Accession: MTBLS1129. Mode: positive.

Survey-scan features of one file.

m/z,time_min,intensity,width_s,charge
239.966,2.29,6.7e3,3,1
500.923,2.29,5.5e3,3,3
475.751,2.29,3.4e3,2,2
424.250,2.29,3.2e3,3,3
659.330,2.29,3.0e3,2,-
574.836,2.29,2.5e3,2,2
636.294,2.29,1.0e4,2,2
239.969,2.29,6.8e3,8,-
560.772,2.29,5.7e3,2,2
262.133,2.29,5.3e3,3,-
446.259,2.29,3.1e3,8,-
239.152,2.30,8.6e3,3,-
340.683,2.30,5.8e3,4,2
647.287,2.30,5.2e3,2,2
503.621,2.30,4.2e3,1,3
464.269,2.30,3.7e3,2,1
277.107,2.30,3.2e3,3,-
282.903,2.30,2.9e3,3,-
590.268,2.30,2.6e3,2,2
320.078,2.30,9.6e3,3,-
382.209,2.30,5.7e3,2,2
544.057,2.30,4.9e3,2,2
571.309,2.30,4.6e3,2,-
588.820,2.30,4.3e3,2,-
561.815,2.30,4.2e3,2,-
561.565,2.30,4.2e3,2,2
763.400,2.30,2.9e3,2,-
571.061,2.30,2.8e3,3,2
353.217,2.30,2.7e3,4,-
477.254,2.31,4.7e3,3,3
439.223,2.31,4.7e3,2,2
543.804,2.31,3.8e3,2,-
399.233,2.31,3.7e3,3,-
588.567,2.31,3.4e3,3,2
725.072,2.31,3.2e3,3,-
544.314,2.31,2.8e3,2,-
330.197,2.31,2.7e3,3,-
375.186,2.31,1.5e4,2,1
569.320,2.31,7.6e3,2,-
569.070,2.31,6.6e3,2,2
394.225,2.31,4.8e3,2,2
236.070,2.31,3.3e3,2,-
494.006,2.31,3.1e3,2,-
758.419,2.31,3.1e3,2,3
393.971,2.32,5.8e3,2,-
524.958,2.32,5.1e3,2,3
351.202,2.32,3.9e3,1,2
551.307,2.32,3.0e3,2,2
177.952,2.32,3.0e3,2,-
466.539,2.32,5.3e3,2,3
589.300,2.32,4.8e3,2,2
494.259,2.32,3.9e3,3,2
453.583,2.32,3.9e3,3,3
551.559,2.32,3.2e3,2,-
334.138,2.32,2.6e3,2,-
346.222,2.33,1.2e4,2,1
276.181,2.33,4.7e3,2,-
664.281,2.33,3.2e3,3,-
302.083,2.33,6.2e3,3,-
348.177,2.33,3.6e3,3,-
115.055,2.34,1.6e4,2,-
227.078,2.34,1.6e4,2,-
130.065,2.34,1.1e4,2,1
142.065,2.34,1.1e4,2,-
306.039,2.34,9.4e3,2,-
435.238,2.34,9.4e3,2,-
178.134,2.34,8.5e3,2,-
373.001,2.34,8.4e3,2,-
284.071,2.34,7.7e3,2,-
145.084,2.34,7.5e3,2,-
447.136,2.34,7.2e3,1,-
498.062,2.34,6.8e3,3,-
497.864,2.34,5.4e3,3,-
160.076,2.34,5.0e3,2,-
329.193,2.34,4.6e3,3,3
499.232,2.34,4.3e3,3,-
498.981,2.34,4.1e3,2,2
290.056,2.34,3.7e3,2,-
341.010,2.34,3.5e3,2,-
391.011,2.34,3.4e3,2,-
493.287,2.34,3.2e3,2,2
365.181,2.34,3.1e3,2,2
470.333,2.34,3.1e3,2,-
91.054,2.34,3.1e3,2,-
460.918,2.34,2.5e3,2,3
622.327,2.34,1.3e4,3,2
622.073,2.34,1.0e4,3,2
664.972,2.34,6.7e3,2,3
442.990,2.34,5.9e3,3,2
498.267,2.34,4.8e3,2,-
443.243,2.34,4.5e3,2,-
631.818,2.34,3.8e3,3,2
273.075,2.34,3.7e3,2,-
829.092,2.34,3.2e3,2,3
193.521,2.34,3.2e3,3,-
498.464,2.34,3.0e3,2,-
311.032,2.34,2.9e3,2,-
235.671,2.34,2.9e3,3,-
244.165,2.34,2.9e3,3,-
389.205,2.34,2.8e3,3,-
631.563,2.34,2.7e3,3,2
590.315,2.35,9.8e3,3,3
831.492,2.35,2.9e3,2,-
427.245,2.35,2.8e3,2,-
639.331,2.35,2.6e3,3,-
366.186,2.35,1.3e4,2,3
258.182,2.35,9.0e3,2,2
548.773,2.35,7.9e3,2,2
515.353,2.35,4.3e3,2,1
590.061,2.35,3.9e3,3,-
426.736,2.35,2.8e3,2,-
639.835,2.36,3.4e3,3,2
401.251,2.36,3.1e3,3,-
640.082,2.36,2.9e3,3,2
401.244,2.37,3.2e3,3,-
527.779,2.37,2.8e3,2,-
472.250,2.37,2.5e3,3,-
543.315,2.37,9.0e3,2,-
405.600,2.37,5.6e3,2,2
378.639,2.37,4.8e3,2,-
367.655,2.37,4.3e3,2,2
410.236,2.37,3.8e3,3,-
366.686,2.37,2.8e3,3,-
410.225,2.38,4.2e3,2,2
441.332,2.38,1.0e4,2,1
475.253,2.38,8.3e3,3,-
633.334,2.38,7.0e3,3,3
114.092,2.38,4.8e3,3,-
379.631,2.38,3.6e3,2,-
658.838,2.38,3.3e3,5,1
718.375,2.38,2.8e3,2,-
466.250,2.38,2.7e3,2,-
475.504,2.39,8.8e3,3,-
682.253,2.39,5.5e3,2,-
281.113,2.39,4.7e3,3,-
177.955,2.39,2.9e3,6,-
534.290,2.39,8.5e3,2,3
400.972,2.39,5.7e3,2,2
682.040,2.39,3.9e3,2,3
271.916,2.39,2.9e3,3,-
580.808,2.39,2.7e3,2,-
692.042,2.40,3.8e3,2,3
509.604,2.40,2.8e3,2,3
448.256,2.40,6.2e3,3,-
310.200,2.40,5.6e3,2,3
438.257,2.40,4.9e3,2,-
118.122,2.40,4.8e3,26,-
456.237,2.40,4.8e3,2,2
459.243,2.40,3.9e3,2,2
873.509,2.40,3.8e3,2,-
464.797,2.40,3.3e3,2,-
418.240,2.40,3.0e3,4,-
304.494,2.40,2.7e3,2,3
448.746,2.41,5.0e3,3,-
231.907,2.41,4.4e3,21,-
236.073,2.41,3.6e3,12,-
590.304,2.41,3.4e3,3,2
298.044,2.41,3.3e3,7,-
186.035,2.41,2.5e3,125,-
276.181,2.41,5.2e3,2,-
488.726,2.41,4.6e3,3,2
443.237,2.41,2.8e3,3,-
590.050,2.41,2.8e3,2,-
346.220,2.41,2.6e3,2,-
261.143,2.42,7.2e3,3,-
329.691,2.42,3.2e3,3,2
442.559,2.42,5.1e3,2,3
362.191,2.42,4.4e3,2,-
390.188,2.42,3.5e3,2,-
639.580,2.42,2.8e3,2,2
379.136,2.42,2.7e3,2,-
258.130,2.42,2.7e3,3,-
547.621,2.43,9.9e3,2,-
718.306,2.43,9.7e3,3,1
293.700,2.43,7.2e3,2,2
378.630,2.43,7.1e3,2,-
416.288,2.43,4.4e3,2,-
339.166,2.43,3.1e3,2,-
207.148,2.43,2.9e3,2,-
560.269,2.43,2.7e3,3,-
406.233,2.43,4.3e3,3,2
462.235,2.43,4.1e3,3,-
373.696,2.43,3.3e3,2,-
326.171,2.43,3.1e3,1,-
431.205,2.43,3.0e3,2,2
461.983,2.43,2.8e3,1,2
360.865,2.43,2.6e3,3,-
533.864,2.44,1.4e4,3,-
667.079,2.44,1.3e4,2,2
283.175,2.44,1.2e4,2,-
666.828,2.44,9.2e3,2,2
533.665,2.44,9.2e3,2,-
534.064,2.44,9.1e3,2,-
475.916,2.44,6.0e3,2,3
540.792,2.44,5.2e3,3,2
534.270,2.44,5.1e3,2,-
527.787,2.44,3.2e3,2,2
534.470,2.44,2.7e3,2,-
239.969,2.44,6.9e3,6,1
231.907,2.44,4.6e3,3,-
466.773,2.44,3.8e3,2,-
155.154,2.45,4.2e3,2,-
361.676,2.45,5.6e3,2,-
504.934,2.45,4.9e3,3,3
316.211,2.45,4.0e3,2,-
605.321,2.45,2.5e3,2,-
255.945,2.46,1.6e4,49,-
279.092,2.46,6.5e3,22,-
403.887,2.46,3.5e3,2,3
622.314,2.46,2.9e3,3,2
129.979,2.46,2.6e3,6,-
449.260,2.46,6.5e3,2,2
336.705,2.46,2.9e3,2,2
375.219,2.46,2.6e3,5,-
301.119,2.47,8.0e3,4,1
257.979,2.47,8.0e3,4,-
491.757,2.47,6.4e3,2,2
437.729,2.47,2.7e3,2,-
570.345,2.47,2.6e3,3,3
821.423,2.47,2.5e3,6,2
547.954,2.48,9.3e3,5,3
470.720,2.48,7.8e3,2,-
471.230,2.48,7.1e3,2,-
469.774,2.48,5.3e3,2,2
480.762,2.48,2.9e3,3,-
258.133,2.48,2.7e3,2,-
326.801,2.48,2.5e3,2,-
430.887,2.48,1.1e4,2,3
687.368,2.48,7.1e3,2,2
415.259,2.48,5.4e3,2,2
645.828,2.48,4.6e3,2,2
271.920,2.48,3.1e3,3,-
333.878,2.49,1.3e4,2,3
500.313,2.49,8.9e3,2,2
683.296,2.49,6.4e3,2,1
636.835,2.49,5.0e3,3,2
534.743,2.49,3.5e3,2,2
506.574,2.49,2.6e3,1,3
424.895,2.49,1.1e4,2,3
384.771,2.49,8.4e3,2,2
494.627,2.49,5.3e3,2,3
361.128,2.49,4.2e3,3,-
768.534,2.49,3.7e3,2,1
288.173,2.49,3.2e3,3,-
771.871,2.49,2.7e3,2,2
213.983,2.49,2.6e3,2,-
174.021,2.50,1.0e4,3,-
760.880,2.50,6.8e3,3,2
505.263,2.50,4.4e3,2,3
779.855,2.50,3.9e3,2,2
467.270,2.50,3.9e3,3,-
467.599,2.50,3.9e3,2,-
522.286,2.50,2.7e3,3,-
520.242,2.50,7.4e3,3,3
382.159,2.50,3.0e3,3,-
177.140,2.50,2.6e3,3,-
438.914,2.51,1.0e4,2,3
412.243,2.51,6.9e3,5,3
648.791,2.51,3.3e3,2,2
352.219,2.51,9.1e3,2,2
194.156,2.52,9.2e3,3,-
120.082,2.52,7.7e3,2,-
231.910,2.52,7.5e3,3,-
88.022,2.52,7.5e3,1,-
151.035,2.52,6.0e3,60,-
399.199,2.52,6.0e3,1,-
280.097,2.52,5.9e3,1,-
275.983,2.52,3.8e3,3,-
585.372,2.52,1.3e4,2,1
380.222,2.52,1.1e4,2,2
231.907,2.52,4.3e3,6,-
293.190,2.52,4.1e3,2,2
391.726,2.52,3.3e3,2,2
429.203,2.53,1.7e4,2,-
257.975,2.53,8.2e3,12,-
452.915,2.53,5.0e3,3,3
545.245,2.53,3.8e3,2,-
274.965,2.53,3.4e3,21,-
534.254,2.53,8.8e3,3,2
765.367,2.53,8.1e3,2,2
616.513,2.53,4.7e3,2,-
392.674,2.53,4.2e3,2,-
616.714,2.53,3.9e3,2,-
616.919,2.53,2.7e3,2,-
513.932,2.53,2.6e3,2,3
523.233,2.54,5.1e3,2,3
616.313,2.54,4.3e3,3,1
513.764,2.54,3.1e3,2,3
392.927,2.54,3.1e3,2,-
784.347,2.54,2.8e3,2,-
589.269,2.54,2.6e3,3,-
396.873,2.54,6.7e3,2,3
820.902,2.54,4.7e3,3,2
547.609,2.54,2.7e3,2,3
130.158,2.55,1.3e4,2,1
560.260,2.55,4.6e3,3,3
533.279,2.55,4.2e3,2,2
453.977,2.55,4.2e3,3,-
405.223,2.55,3.9e3,3,3
533.529,2.55,3.8e3,3,-
588.780,2.55,3.7e3,3,2
594.806,2.55,2.9e3,2,-
588.527,2.55,2.8e3,2,2
327.200,2.56,1.5e4,2,1
344.227,2.56,1.0e4,2,-
365.156,2.56,2.5e3,2,-
446.261,2.56,3.4e3,3,-
396.172,2.56,3.3e3,2,-
145.002,2.56,2.5e3,26,-
257.979,2.57,8.0e3,4,-
346.140,2.57,5.4e3,3,2
637.307,2.57,4.6e3,2,3
147.090,2.57,4.3e3,2,-
129.979,2.57,2.6e3,2,-
653.322,2.57,1.5e4,2,-
424.902,2.57,7.8e3,2,3
654.333,2.57,5.3e3,2,1
636.846,2.57,3.6e3,3,-
528.774,2.57,2.8e3,2,-
463.910,2.58,1.5e4,2,3
372.217,2.58,6.6e3,3,2
695.358,2.58,6.2e3,3,2
483.788,2.58,4.0e3,3,2
543.963,2.58,3.4e3,3,3
532.651,2.58,3.3e3,2,3
271.916,2.58,2.9e3,7,-
476.558,2.58,2.7e3,2,-
644.632,2.58,2.6e3,3,3
472.288,2.58,7.8e3,3,2
526.042,2.58,7.0e3,3,2
194.153,2.58,5.4e3,5,-
701.056,2.58,3.2e3,2,3
546.773,2.58,3.2e3,2,-
526.296,2.59,7.8e3,2,-
358.197,2.59,6.9e3,3,-
716.373,2.59,3.0e3,3,3
611.305,2.59,2.6e3,2,-
709.046,2.59,2.6e3,2,3
515.298,2.59,2.6e3,4,2
345.201,2.59,2.8e3,2,-
723.693,2.59,2.8e3,2,3
545.292,2.60,3.8e3,2,-
583.280,2.60,3.6e3,3,-
564.316,2.60,3.5e3,2,2
599.782,2.60,3.1e3,3,2
627.830,2.60,2.7e3,2,3
660.634,2.60,1.4e4,3,-
578.303,2.60,1.0e4,3,2
924.681,2.60,7.7e3,2,-
578.182,2.60,7.1e3,3,2
924.478,2.60,5.4e3,3,-
792.416,2.60,4.6e3,3,-
834.925,2.60,3.3e3,3,-
578.805,2.60,3.3e3,3,-
993.504,2.61,1.7e4,2,1
770.735,2.61,1.6e4,3,-
621.572,2.61,1.6e4,2,-
993.704,2.61,1.5e4,2,-
660.916,2.61,1.5e4,3,-
709.650,2.61,1.5e4,3,1
621.195,2.61,1.4e4,2,2
710.510,2.61,1.3e4,3,-
770.567,2.61,1.3e4,3,3
452.729,2.61,1.2e4,3,2
661.059,2.61,1.2e4,2,-
993.303,2.61,1.1e4,2,1
993.907,2.61,1.1e4,2,-
771.069,2.61,1.1e4,2,-
578.431,2.61,1.0e4,2,-
834.412,2.61,8.9e3,2,-
679.213,2.61,8.2e3,3,-
679.069,2.61,7.4e3,2,-
994.104,2.61,7.3e3,2,-
792.076,2.61,6.7e3,2,-
678.926,2.61,6.5e3,3,-
661.204,2.61,6.2e3,2,-
578.556,2.61,6.2e3,2,-
834.746,2.61,6.0e3,2,-
679.354,2.61,6.0e3,3,-
670.923,2.61,5.9e3,2,-
834.246,2.61,5.8e3,2,3
671.067,2.61,5.6e3,2,-
621.072,2.61,5.5e3,3,-
791.912,2.61,5.3e3,3,3
671.777,2.61,4.9e3,3,2
661.346,2.61,4.6e3,3,-
925.075,2.61,4.4e3,3,-
679.504,2.61,4.2e3,3,-
715.358,2.61,4.1e3,2,-
715.504,2.61,4.1e3,2,-
782.414,2.61,3.8e3,3,2
715.793,2.61,3.7e3,2,-
715.213,2.61,3.1e3,2,-
642.625,2.61,3.0e3,2,-
749.393,2.61,3.0e3,2,-
694.931,2.61,2.9e3,3,-
924.279,2.61,2.9e3,2,-
594.564,2.61,2.7e3,2,-
572.305,2.61,2.7e3,3,3
471.705,2.61,2.7e3,3,-
